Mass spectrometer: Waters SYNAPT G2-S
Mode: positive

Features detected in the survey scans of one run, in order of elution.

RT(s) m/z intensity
279 114.963 3.4e2
279 89.940 2.4e2
279 140.966 2.4e2
279 213.886 1.9e2
279 179.916 1.8e2
279 279.862 1.6e2
279 125.107 1.6e2
279 101.965 1.4e2
279 195.912 5.8e2
279 102.013 3.2e2
279 170.978 3.1e2
279 167.917 1.3e2
279 219.898 1.1e2
279 143.981 6.4e1
279 94.966 2.5e2
279 247.890 1.8e2
279 199.179 1.2e2
279 261.907 1.2e2
279 135.992 1.1e2
279 347.817 1.0e2
280 155.974 2.0e2
280 101.940 1.8e2
280 222.957 1.6e2
280 201.885 1.4e2
280 175.920 1.3e2
280 153.910 1.1e2
280 171.149 3.3e2
280 223.906 1.2e2
280 158.962 1.1e2
280 176.983 8.6e1
281 428.034 2.6e2
281 236.936 1.6e2
281 219.935 9.4e1
281 102.955 7.3e1
281 126.971 4.2e2
281 191.942 3.6e2
281 307.859 1.8e2
281 125.082 1.5e2
281 133.065 9.9e1
281 183.112 3.7e2
281 138.989 2.0e2
281 130.064 1.6e2
281 262.856 1.6e2
281 172.974 1.4e2
281 191.917 1.2e2
281 168.014 7.6e1
282 190.933 3.5e2
282 218.926 1.7e2
282 150.913 1.3e2
282 218.108 2.3e2
282 143.960 1.4e2
282 98.985 1.4e2
282 163.038 1.1e2
282 295.835 1.1e2
282 213.889 1.0e2
282 137.964 3.4e2
282 99.969 2.5e2
282 232.890 9.7e1
283 246.861 3.2e2
283 624.636 2.5e2
283 247.894 1.3e2
283 280.870 1.1e2
283 138.962 1.0e2
283 219.895 9.8e1
283 118.086 1.8e2
283 219.054 3.5e2
283 218.867 2.6e2
283 112.970 1.5e2
283 201.863 1.5e2
283 117.935 9.3e1
283 171.930 8.9e1
283 625.142 6.1e1
284 192.939 1.9e2
284 144.982 1.2e2
284 179.918 1.0e2
284 214.916 3.5e2
284 139.962 1.2e2
285 116.976 2.7e2
285 126.987 1.5e2
285 98.972 1.3e2
285 150.913 1.0e2
285 229.140 1.0e2
285 88.952 8.4e1
286 181.932 3.2e2
286 114.971 2.5e2
286 103.956 2.0e2
286 140.995 1.9e2
286 145.035 1.6e2
286 429.238 1.5e2
286 130.066 1.4e2
286 90.976 1.1e2
286 219.899 1.1e2
286 151.921 3.2e2
286 131.950 2.8e2
286 262.858 2.1e2
286 142.966 2.9e2
286 233.075 2.9e2
286 143.958 2.0e2
286 141.002 1.7e2
286 166.958 1.4e2
286 175.919 1.4e2
286 185.891 1.2e2
286 155.974 1.2e2
286 136.061 4.1e2
286 141.984 3.8e2
287 149.023 2.6e2
287 217.859 1.8e2
287 122.059 9.3e1
287 201.886 2.5e2
287 179.063 1.9e2
288 114.967 3.2e2
288 413.266 1.4e2
288 144.983 1.0e2
288 115.964 8.7e1
288 192.947 3.4e2
288 218.107 2.5e2
288 688.149 1.7e2
288 130.008 1.7e2
288 348.071 1.4e2
288 429.235 1.2e2
289 195.122 2.5e2
289 279.860 2.0e2
289 170.976 1.7e2
289 167.916 1.4e2
289 138.991 1.3e2
290 181.933 2.8e2
290 268.907 2.5e2
290 236.934 1.7e2
290 133.927 9.4e1
291 93.975 1.4e2
291 179.919 1.1e2
292 209.928 3.5e2
292 258.886 2.3e2
292 153.911 1.7e2
292 177.947 1.0e2
292 219.897 1.8e2
293 126.972 4.4e2
293 624.132 2.9e2
293 116.976 2.5e2
293 303.881 7.1e1
293 89.940 3.1e2
293 100.933 1.4e2
293 97.961 1.3e2
293 98.970 1.3e2
293 114.962 1.1e2
294 124.955 2.1e2
294 208.943 1.7e2
294 218.928 1.4e2
294 260.936 1.0e2
294 790.333 7.7e1
294 214.918 3.5e2
294 144.081 1.9e2
294 158.962 1.8e2
294 191.142 1.6e2
294 130.064 1.5e2
294 96.937 1.2e2
295 246.860 2.8e2
295 195.123 2.1e2
295 247.893 1.7e2
295 189.941 1.5e2
295 136.112 1.4e2
295 235.025 8.6e1
295 624.632 2.9e2
295 141.002 2.1e2
295 309.938 1.9e2
295 150.914 1.8e2
295 168.955 9.6e1
295 96.973 9.5e1
295 413.258 9.1e1
295 167.917 2.1e2
295 92.966 1.7e2
295 197.129 1.6e2
295 177.956 1.1e2
295 371.036 7.6e1
296 141.983 3.7e2
296 241.884 3.0e2
296 117.935 1.3e2
296 104.008 4.2e2
296 268.909 3.2e2
296 138.962 1.7e2
296 115.966 9.3e1
296 86.953 7.9e1
296 99.970 1.9e2
297 161.096 2.1e2
297 112.967 1.6e2
297 130.065 1.5e2
297 112.051 1.4e2
297 295.834 1.2e2
297 263.863 1.1e2
297 186.939 9.2e1
297 138.973 2.4e2
297 246.863 2.1e2
297 201.885 2.1e2
297 217.862 1.8e2
297 195.930 1.5e2
297 109.969 1.3e2
298 151.922 4.8e2
298 114.971 2.4e2
298 116.977 1.8e2
298 319.953 1.3e2
298 124.966 1.2e2
298 55.934 1.0e2
298 105.034 8.6e1
298 172.977 1.8e2
298 135.992 2.0e2
298 163.039 1.0e2
299 134.942 2.2e2
299 149.023 2.5e2
299 219.059 1.8e2
299 275.885 1.7e2
299 144.982 1.6e2
299 100.932 1.5e2
299 101.965 1.4e2
299 144.083 1.4e2
299 242.888 1.3e2
299 222.958 1.3e2
299 127.956 1.1e2
299 277.444 1.1e2
299 371.536 8.4e1
300 214.918 2.9e2
300 139.963 2.0e2
300 118.087 1.8e2
300 122.061 1.4e2
300 154.982 1.3e2
301 233.075 3.3e2
301 140.069 1.5e2
301 101.940 1.5e2
301 138.989 1.4e2
301 426.991 1.3e2
301 182.962 4.4e2
301 112.970 1.8e2
301 98.972 1.7e2
301 428.036 1.7e2
301 301.077 1.3e2
301 624.626 1.1e2
301 90.976 8.0e1
301 111.968 2.7e2
301 223.906 1.5e2
301 184.991 1.2e2
301 790.334 1.1e2
302 348.068 1.8e2
302 218.926 1.4e2
302 166.958 1.2e2
302 791.347 8.0e1
302 192.940 2.2e2
302 179.917 1.3e2
302 273.891 9.5e1
304 347.811 1.7e2
304 158.960 1.4e2
304 167.915 1.3e2
305 125.986 2.6e2
305 144.080 2.2e2
305 277.881 1.5e2
305 269.913 1.4e2
305 125.107 1.3e2
305 156.041 2.3e2
305 243.881 1.5e2
305 371.036 1.4e2
305 175.919 1.3e2
305 150.914 8.4e1
306 127.979 2.4e2
306 189.935 1.5e2
306 178.123 8.4e1
306 138.972 1.8e2
306 429.239 1.5e2
306 236.935 1.2e2
307 261.909 2.2e2
308 136.930 3.3e2
308 114.964 2.7e2
308 428.031 2.3e2
308 208.944 1.9e2
308 197.128 1.9e2
308 103.956 1.6e2
308 247.893 2.0e2
308 187.093 1.4e2
309 219.053 5.6e2
309 428.036 2.2e2
309 413.267 1.9e2
309 114.972 1.4e2
309 104.009 3.2e2
309 173.048 1.8e2
309 179.927 7.4e1
310 136.112 1.5e2
310 126.987 1.1e2
311 219.054 5.2e2
311 179.916 2.1e2
311 219.897 1.8e2
311 295.839 1.1e2
311 218.928 2.1e2
311 192.937 1.9e2
311 301.075 1.4e2
311 275.889 1.3e2
311 101.939 1.2e2
311 86.954 7.9e1
311 138.972 2.2e2
311 115.966 1.6e2
312 127.955 1.4e2
312 247.890 1.1e2
312 122.058 1.0e2
312 152.056 1.5e2
312 193.934 1.3e2
313 136.061 3.9e2
313 392.813 2.0e2
313 127.981 2.0e2
313 347.814 1.2e2
313 260.936 9.6e1
314 158.086 2.0e2
314 209.929 2.0e2
314 213.887 1.9e2
314 262.855 1.8e2
314 218.866 1.7e2
314 217.861 1.5e2
314 236.936 1.4e2
314 158.962 1.3e2
314 195.914 3.8e2
314 112.967 1.3e2
315 131.950 2.6e2
315 135.992 1.5e2
315 189.935 1.4e2
315 133.927 8.4e1
317 239.148 4.1e2
317 138.989 2.0e2
317 140.068 1.9e2
317 413.266 1.8e2
317 261.906 1.4e2
317 118.087 1.4e2
317 150.914 1.2e2
317 98.983 9.0e1
317 218.106 1.8e2
318 301.074 3.0e2
318 219.059 2.6e2
318 429.240 1.2e2
318 371.538 8.0e1
318 624.133 3.0e2
318 152.057 2.7e2
318 277.105 2.1e2
318 101.940 9.7e1
319 192.948 4.5e2
319 199.094 1.8e2
319 290.857 1.4e2
319 140.961 1.1e2
319 179.988 9.5e1
319 199.181 7.9e1
320 230.891 2.9e2
320 616.646 1.8e2
320 222.959 1.7e2
320 142.959 1.6e2
320 98.970 1.6e2
320 179.927 1.3e2
320 790.347 2.0e2
320 624.125 2.0e2
320 92.966 1.9e2
320 273.889 1.6e2
320 101.964 1.4e2
320 153.911 1.3e2
320 109.970 1.1e2
320 323.827 9.3e1
320 143.959 8.7e1
320 131.930 1.9e2
320 122.060 1.6e2
320 173.048 1.5e2
320 790.334 1.5e2
321 214.916 4.2e2
321 183.114 2.6e2
321 97.961 2.0e2
321 225.111 1.4e2
321 183.921 1.3e2
321 89.059 8.4e1
322 171.148 3.4e2
322 117.935 1.8e2
322 183.095 1.0e2
323 126.973 3.8e2
323 688.153 2.6e2
323 124.956 2.4e2
323 158.003 1.4e2
323 100.932 1.6e2
323 231.118 1.6e2
323 115.964 1.2e2
324 182.962 3.1e2
324 103.956 3.1e2
324 174.128 1.1e2
324 130.009 7.8e1
325 170.096 1.4e2
325 138.962 1.2e2
325 94.965 4.7e2
325 149.023 3.6e2
325 246.861 2.5e2
325 135.992 1.5e2
325 429.235 1.4e2
325 144.981 1.3e2
325 98.985 1.2e2
325 319.952 1.1e2
326 215.089 1.8e2
326 109.969 1.5e2
326 173.870 7.6e1
326 173.079 3.3e2
326 348.068 2.6e2
326 112.967 2.2e2
326 127.978 2.1e2
326 141.002 1.9e2
